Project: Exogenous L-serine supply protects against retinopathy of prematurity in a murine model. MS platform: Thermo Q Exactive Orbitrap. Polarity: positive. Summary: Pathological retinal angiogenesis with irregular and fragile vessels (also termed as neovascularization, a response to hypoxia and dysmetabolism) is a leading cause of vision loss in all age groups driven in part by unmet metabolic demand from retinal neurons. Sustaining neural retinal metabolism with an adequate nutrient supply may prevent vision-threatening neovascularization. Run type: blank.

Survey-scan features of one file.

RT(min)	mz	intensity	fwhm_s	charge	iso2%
0.16	354.283	1.9e6	59	1	1
0.16	123.055	6.7e4	10	-	-
0.16	324.844	5.6e4	6	-	-
0.18	233.914	9.1e5	18	1	83
0.18	237.910	1.6e5	17	1	-
0.18	102.091	1.1e5	25	-	-
0.18	105.953	5.9e4	42	-	-
0.18	192.887	4.5e4	11	-	-
0.21	228.231	4.8e4	60	1	-
0.39	87.056	7.5e4	8	-	-
0.39	117.066	6.3e4	7	-	-
0.39	102.066	4.9e4	8	-	-
0.48	103.955	1.4e5	10	-	-
0.50	349.073	6.9e4	58	-	-
0.54	98.072	4.7e5	5	-	-
0.54	101.071	1.7e5	5	-	-
0.54	140.081	1.0e5	8	-	-
0.54	112.087	1.0e5	7	-	-
0.54	75.056	9.2e4	5	-	-
0.54	137.082	8.4e4	7	-	-
0.54	117.066	5.9e4	5	-	-
0.54	128.082	5.3e4	7	-	-
0.54	102.066	4.5e4	5	-	-
0.59	307.026	4.6e4	53	-	-
0.61	103.955	1.5e5	11	-	-
0.74	281.047	5.7e4	155	-	-
0.81	103.955	1.6e5	16	-	-
0.94	105.953	6.3e4	9	-	-
1.00	103.955	1.5e5	5	-	-
1.16	98.071	1.2e6	5	1	-
1.16	110.071	6.2e5	5	-	-
1.16	122.071	5.9e5	5	-	-
1.16	112.087	5.7e5	5	-	-
1.16	124.087	5.6e5	171	1	-
1.16	137.082	4.7e5	5	-	-
1.16	97.076	4.6e5	5	-	-
1.16	140.081	3.9e5	5	-	-
1.16	136.087	2.5e5	5	-	-
1.16	151.097	2.3e5	5	-	-
1.16	126.066	2.3e5	5	-	-
1.16	99.056	2.3e5	15	-	-
1.16	113.071	1.8e5	5	-	-
1.16	154.097	1.7e5	5	-	-
1.16	152.081	1.6e5	5	-	-
1.16	95.061	1.6e5	5	-	-
1.16	125.082	1.6e5	5	-	-
1.16	138.066	1.5e5	5	-	-
1.16	128.082	1.4e5	5	-	-
1.16	111.055	1.4e5	5	-	-
1.16	100.051	1.4e5	5	-	-
1.16	109.076	1.2e5	5	-	-
1.16	155.092	1.2e5	5	-	-
1.16	179.092	1.1e5	5	-	-
1.16	127.086	1.1e5	5	-	-
1.16	149.082	1.1e5	5	-	-
1.16	167.092	1.0e5	5	-	-
1.16	111.092	1.0e5	5	-	-
1.16	153.077	1.0e5	5	-	-
1.16	123.066	1.0e5	5	-	-
1.16	141.077	9.8e4	5	-	-
1.16	163.097	9.8e4	5	-	-
1.16	85.040	9.4e4	5	-	-
1.16	139.097	9.2e4	7	-	-
1.16	117.066	9.1e4	5	-	-
1.16	170.092	8.9e4	5	-	-
1.16	108.056	8.7e4	5	-	-
1.16	166.097	8.6e4	20	-	-
1.16	156.076	8.5e4	5	-	-
1.16	124.050	8.4e4	7	-	-
1.16	165.076	7.9e4	5	-	-
1.16	193.108	7.5e4	5	-	-
1.16	99.067	7.5e4	5	-	-
1.16	126.102	7.5e4	5	-	-
1.16	181.108	7.0e4	5	-	-
1.16	150.102	7.0e4	5	-	-
1.16	142.097	6.8e4	5	-	-
1.16	115.087	6.6e4	5	-	-
1.16	96.056	6.5e4	5	-	-
1.16	138.102	6.4e4	5	-	-
1.16	165.113	6.3e4	123	-	-
1.16	134.071	6.2e4	5	-	-
1.16	148.086	5.7e4	5	-	-
1.16	131.081	5.6e4	5	-	-
1.16	197.102	5.5e4	8	-	-
1.16	195.087	5.4e4	5	-	-
1.16	168.112	5.3e4	5	-	-
1.16	164.092	5.3e4	5	-	-
1.16	194.103	5.1e4	10	-	-
1.16	183.087	5.0e4	7	-	-
1.16	142.061	4.8e4	5	-	-
1.16	135.066	4.7e4	5	-	-
1.16	127.050	4.7e4	5	-	-
1.16	139.061	4.6e4	5	-	-
1.16	141.065	4.6e4	5	-	-
1.16	191.092	4.5e4	10	-	-
1.16	178.108	4.5e4	10	-	-
1.31	74.061	1.8e5	365	-	-
1.31	75.056	8.1e4	6	-	-
1.31	87.056	6.4e4	6	-	-
1.31	105.953	5.9e4	10	-	-
1.31	102.066	5.7e4	6	-	-
1.31	117.066	4.5e4	6	-	-
1.63	105.953	6.0e4	5	-	-
1.72	105.953	7.0e4	10	-	-
1.74	103.955	1.6e5	22	-	-
1.81	98.071	8.1e5	5	-	-
1.81	110.071	4.6e5	5	-	-
1.81	122.071	4.5e5	5	-	-
1.81	97.076	4.2e5	5	-	-
1.81	112.087	4.2e5	5	-	-
1.81	137.082	3.6e5	5	-	-
1.81	140.081	2.9e5	5	-	-
1.81	136.087	2.0e5	5	-	-
1.81	151.097	1.7e5	5	-	-
1.81	85.076	1.5e5	7	-	-
1.81	126.066	1.5e5	5	-	-
1.81	95.061	1.4e5	5	-	-
1.81	152.081	1.3e5	5	-	-
1.81	154.097	1.3e5	5	-	-
1.81	113.071	1.3e5	5	-	-
1.81	138.066	1.1e5	5	-	-
1.81	109.076	1.1e5	5	-	-
1.81	149.082	1.0e5	5	-	-
1.81	179.092	9.9e4	5	-	-
1.81	111.055	9.6e4	5	-	-
1.81	123.066	9.4e4	5	-	-
1.81	163.097	9.4e4	5	-	-
1.81	128.082	8.8e4	5	-	-
1.81	100.051	8.4e4	5	-	-
1.81	81.045	7.9e4	804	-	-
1.81	167.092	7.7e4	5	-	-
1.81	156.076	7.7e4	5	-	-
1.81	111.092	7.7e4	5	-	-
1.81	153.077	7.6e4	5	-	-
1.81	193.108	7.3e4	5	-	-
1.81	108.056	7.0e4	5	-	-
1.81	155.092	6.8e4	7	-	-
1.81	170.092	6.7e4	5	-	-
1.81	165.077	6.5e4	5	-	-
1.81	141.077	6.2e4	5	-	-
1.81	139.097	6.2e4	8	-	-
1.81	134.071	6.2e4	5	-	-
1.81	117.066	6.0e4	7	-	-
1.81	150.102	5.9e4	5	-	-
1.81	99.067	5.4e4	5	-	-
1.81	138.102	5.3e4	7	-	-
1.81	148.086	5.2e4	5	-	-
1.81	164.093	4.9e4	5	-	-
1.81	142.097	4.9e4	5	-	-
1.81	126.102	4.9e4	8	-	-
1.81	96.056	4.8e4	5	-	-
1.81	124.050	4.8e4	7	-	-
1.89	147.983	8.2e4	167	-	-
1.92	103.955	1.6e5	12	-	-
2.01	105.953	6.8e4	19	-	-
2.05	256.262	3.6e5	571	-	-
2.05	103.955	1.7e5	7	-	-
2.16	103.955	1.5e5	7	-	-
2.29	284.294	1.6e5	571	-	-
2.31	121.966	1.1e5	152	-	-
2.40	123.964	4.9e4	151	-	-
2.42	130.966	4.9e4	147	-	-
2.44	103.955	1.7e5	10	-	-
2.69	103.955	1.7e5	20	-	-
2.78	98.072	5.7e5	5	-	-
2.78	73.077	2.0e5	5	-	-
2.78	84.056	1.7e5	5	-	-
2.78	140.081	1.6e5	5	-	-
2.78	110.071	1.5e5	7	-	-
2.78	112.087	1.4e5	5	-	-
2.78	75.056	1.2e5	5	-	-
2.78	137.082	1.0e5	4	-	-
2.78	113.071	9.2e4	7	-	-
2.78	87.056	8.9e4	5	-	-
2.78	117.066	8.0e4	8	-	-
2.78	100.051	6.6e4	7	-	-
2.78	126.066	6.5e4	7	-	-
2.78	156.076	5.0e4	7	-	-
2.78	89.071	4.7e4	5	-	-
2.78	154.097	4.6e4	7	-	-
2.82	145.985	2.0e5	166	-	-
2.82	371.100	5.8e4	17	-	-
2.84	387.010	4.0e5	10	1	52
2.84	427.041	3.0e5	10	1	45
2.84	452.320	2.2e5	11	1	-
2.84	338.340	6.4e4	116	1	-
2.87	382.978	2.2e6	11	1	50
2.87	172.115	5.4e5	11	1	4
2.87	307.189	1.5e5	10	1	-
2.87	386.973	1.4e5	11	1	-
2.87	308.042	8.7e4	12	-	-
2.87	222.097	7.9e4	11	-	-
2.87	325.088	7.0e4	11	-	-
2.87	257.266	6.4e4	185	-	-
2.87	299.257	6.1e4	13	-	-
2.89	383.987	4.3e5	10	1	49
2.89	297.081	1.5e5	11	-	-
2.89	204.087	1.5e5	11	-	-
2.89	294.205	1.1e5	10	1	-
2.89	365.120	8.0e4	12	-	-
2.89	279.158	7.5e4	13	-	-
2.89	378.992	7.0e4	11	-	-
2.89	392.253	6.1e4	12	-	-
2.92	393.284	8.4e6	12	1	2
2.92	376.258	7.0e6	12	1	2
2.92	321.057	1.4e6	9	1	15
2.92	223.063	4.8e5	12	1	11
2.92	329.004	2.8e5	10	1	26
2.92	98.984	2.7e5	10	-	-
2.92	327.007	1.9e5	9	-	-
2.92	300.012	1.7e5	12	-	-
2.92	190.049	1.7e5	9	-	-
2.92	327.010	1.5e5	10	-	-
2.92	121.028	1.4e5	9	-	-
2.92	338.961	1.2e5	10	-	-
2.92	116.053	7.5e4	11	-	-
2.92	248.058	7.3e4	12	-	-
2.92	250.999	6.8e4	10	-	-
2.92	140.010	5.2e4	10	-	-
2.92	272.200	4.8e4	10	-	-
2.92	219.174	4.6e4	10	-	-
2.94	128.053	2.0e7	9	1	4
2.94	342.947	7.5e6	12	1	54
2.94	149.023	5.7e6	9	1	-
2.94	160.024	3.9e6	9	1	7
2.94	281.026	3.8e6	9	1	16
2.94	263.980	2.6e6	10	1	37
2.94	177.054	1.4e6	9	1	-
2.94	178.035	9.5e5	9	1	7
2.94	343.955	7.9e5	9	-	-
2.94	346.941	5.1e5	12	-	-
2.94	84.081	4.7e5	9	-	-
2.94	223.096	4.5e5	9	1	-
2.94	235.968	4.0e5	9	1	15
2.94	345.953	2.7e5	10	1	22
2.94	421.316	2.6e5	12	1	-
2.94	221.116	1.4e5	13	1	-
2.94	129.052	1.4e5	9	-	-
2.94	222.953	1.4e5	9	-	-
2.94	259.981	1.3e5	9	-	-
2.94	525.871	1.1e5	7	-	-
2.94	432.250	1.1e5	11	-	-
2.94	527.869	1.0e5	7	-	-
2.94	267.974	9.5e4	10	-	-
2.94	80.050	9.3e4	9	-	-
2.94	302.008	9.0e4	12	-	-
2.94	308.278	8.5e4	9	-	-
2.94	235.132	8.4e4	11	-	-
2.94	271.226	8.4e4	10	-	-
2.94	404.218	8.0e4	9	-	-
2.94	69.070	7.8e4	9	-	-
2.94	291.252	7.4e4	9	-	-
2.94	340.957	7.3e4	10	-	-
2.94	567.900	7.2e4	7	-	-
2.94	191.996	6.9e4	9	-	-
2.94	352.304	6.9e4	12	-	-
2.94	322.076	6.5e4	12	-	-
2.94	622.966	6.5e4	9	-	-
2.94	224.062	6.4e4	12	-	-
2.94	282.025	6.3e4	9	-	-
2.94	261.977	6.3e4	12	-	-
2.94	624.964	6.1e4	7	-	-
2.94	355.069	5.5e4	11	-	-
2.94	449.347	5.5e4	10	-	-
2.94	129.050	5.4e4	9	-	-
2.94	253.215	5.1e4	9	-	-
2.94	112.076	4.9e4	12	-	-
2.94	565.903	4.7e4	7	-	-
2.94	285.017	4.7e4	6	-	-
2.94	218.955	4.5e4	9	-	-
2.97	223.949	3.3e6	10	1	40
2.97	286.979	8.7e5	9	1	18
2.97	387.192	7.4e5	11	1	-
2.97	303.924	3.7e5	9	-	-
2.97	171.137	1.9e5	10	-	-
2.97	182.922	1.6e5	11	-	-
2.97	305.922	1.4e5	9	-	-
2.97	300.991	1.4e5	9	-	-
2.97	227.943	1.3e5	9	-	-
2.97	582.936	1.0e5	8	-	-
2.97	584.933	7.9e4	9	-	-
2.97	184.920	7.6e4	7	-	-
2.97	279.061	7.0e4	7	-	-
2.97	79.042	6.5e4	11	-	-
2.97	315.194	6.4e4	10	-	-
2.97	335.278	5.4e4	10	-	-
2.97	299.061	5.1e4	13	-	-
2.97	307.247	5.1e4	9	-	-
2.97	277.200	4.8e4	9	-	-
2.97	277.127	4.6e4	9	-	-
2.97	219.137	4.5e4	10	-	-
2.99	88.022	2.0e7	8	1	5
2.99	302.916	8.2e6	11	1	58
2.99	119.993	5.0e6	8	1	8
2.99	240.995	4.5e6	8	1	17
2.99	195.937	1.3e6	8	1	15
2.99	235.180	1.3e6	8	1	3
2.99	138.004	1.1e6	8	-	-
2.99	306.910	5.5e5	11	-	-
2.99	228.195	3.5e5	10	1	-
2.99	236.112	2.7e5	8	-	-
2.99	239.127	2.6e5	9	1	-
2.99	172.169	2.5e5	8	1	-
2.99	159.065	2.3e5	9	-	-
2.99	158.153	1.9e5	10	-	-
2.99	276.143	1.7e5	8	-	-
2.99	89.021	1.2e5	9	-	-
2.99	303.915	1.2e5	11	-	-
2.99	128.027	1.1e5	10	-	-
2.99	128.080	1.0e5	11	-	-
2.99	500.378	9.9e4	11	1	-
2.99	542.904	9.2e4	8	-	-
2.99	198.184	8.9e4	11	-	-
2.99	165.054	8.5e4	10	-	-
2.99	241.994	8.4e4	9	-	-
2.99	285.997	7.7e4	9	-	-
2.99	139.999	7.4e4	9	-	-
2.99	295.189	7.4e4	10	-	-
2.99	544.901	7.4e4	6	-	-
2.99	151.965	7.3e4	8	-	-
2.99	487.838	7.0e4	8	-	-
2.99	209.153	6.6e4	10	-	-
2.99	485.839	6.3e4	8	-	-
2.99	89.019	6.2e4	8	-	-
2.99	119.085	6.1e4	35	-	-
2.99	120.993	6.1e4	8	-	-
2.99	253.106	5.7e4	7	-	-
2.99	273.977	5.4e4	7	-	-
2.99	123.044	5.0e4	9	-	-
2.99	294.226	5.0e4	9	-	-
2.99	72.999	4.8e4	8	-	-
2.99	122.009	4.7e4	15	-	-
2.99	326.195	4.7e4	10	-	-
3.01	163.075	1.4e5	9	-	-
3.01	279.092	1.2e5	9	-	-
3.01	277.179	1.2e5	13	1	-
3.01	161.096	1.1e5	13	-	-
3.01	271.981	9.8e4	9	-	-
3.01	239.030	8.8e4	7	-	-
3.01	203.106	7.9e4	10	-	-
3.01	193.158	5.8e4	10	-	-
3.01	192.138	5.8e4	9	-	-
3.01	181.122	5.7e4	11	-	-
3.01	235.096	5.2e4	7	-	-
3.01	265.179	5.0e4	8	-	-
3.01	262.143	5.0e4	10	-	-
3.04	167.993	9.3e5	10	1	6
3.04	311.184	1.7e5	8	1	-
3.04	442.336	1.6e5	10	1	-
3.04	91.055	8.3e4	32	-	-
3.04	211.168	4.5e4	10	-	-
3.06	238.098	7.9e5	8	1	25
3.06	123.080	2.5e5	21	-	-
3.06	95.086	8.7e4	32	-	-
3.06	183.077	7.2e4	7	-	-
3.06	111.080	5.8e4	20	-	-
3.06	121.101	5.6e4	23	-	-
3.09	174.131	1.5e5	6	-	-
3.09	384.294	1.5e5	9	1	-
3.09	118.065	1.4e5	17	-	-
3.09	367.268	1.3e5	9	1	-
3.09	217.106	9.4e4	9	-	-
3.11	149.059	2.9e5	8	1	-
3.11	96.081	1.9e5	8	-	-
3.11	140.143	1.4e5	9	-	-
3.11	277.078	9.6e4	8	-	-
3.11	341.040	8.2e4	8	-	-
3.11	356.046	6.8e4	8	-	-
3.11	279.077	4.8e4	8	-	-
3.11	105.034	4.7e4	15	-	-
3.13	139.135	5.1e5	6	1	-
3.15	309.226	5.3e5	7	1	-
3.15	207.158	3.0e5	7	1	-
3.15	172.096	1.1e5	8	-	-
3.15	224.185	5.0e4	7	-	-
3.17	171.149	5.7e5	10	1	-
3.17	163.132	1.7e5	9	1	-
3.17	103.955	1.7e5	10	-	-
3.17	201.101	1.2e5	8	-	-
3.17	259.981	8.8e4	10	-	-
3.19	234.133	5.3e5	8	1	-
3.19	97.065	6.6e4	26	-	-
3.19	231.950	6.3e4	9	-	-
3.19	245.965	5.9e4	9	-	-
3.22	162.040	7.1e4	10	-	-
3.24	172.133	6.4e4	11	-	-
3.24	233.116	6.2e4	8	-	-
3.24	169.085	5.0e4	20	-	-
3.26	251.184	9.2e5	8	1	-
3.26	109.101	1.1e5	13	1	-
3.26	145.013	4.9e4	11	-	-
3.30	183.101	2.4e5	8	1	-
3.30	207.123	1.2e5	194	1	-
3.32	73.065	2.8e5	5	-	-
3.32	103.955	2.0e5	13	-	-
3.32	105.953	8.3e4	96	-	-
3.35	149.117	1.1e5	7	-	-
3.35	343.294	5.6e4	7	-	-
3.35	99.081	5.1e4	8	-	-
3.35	87.044	4.7e4	18	-	-
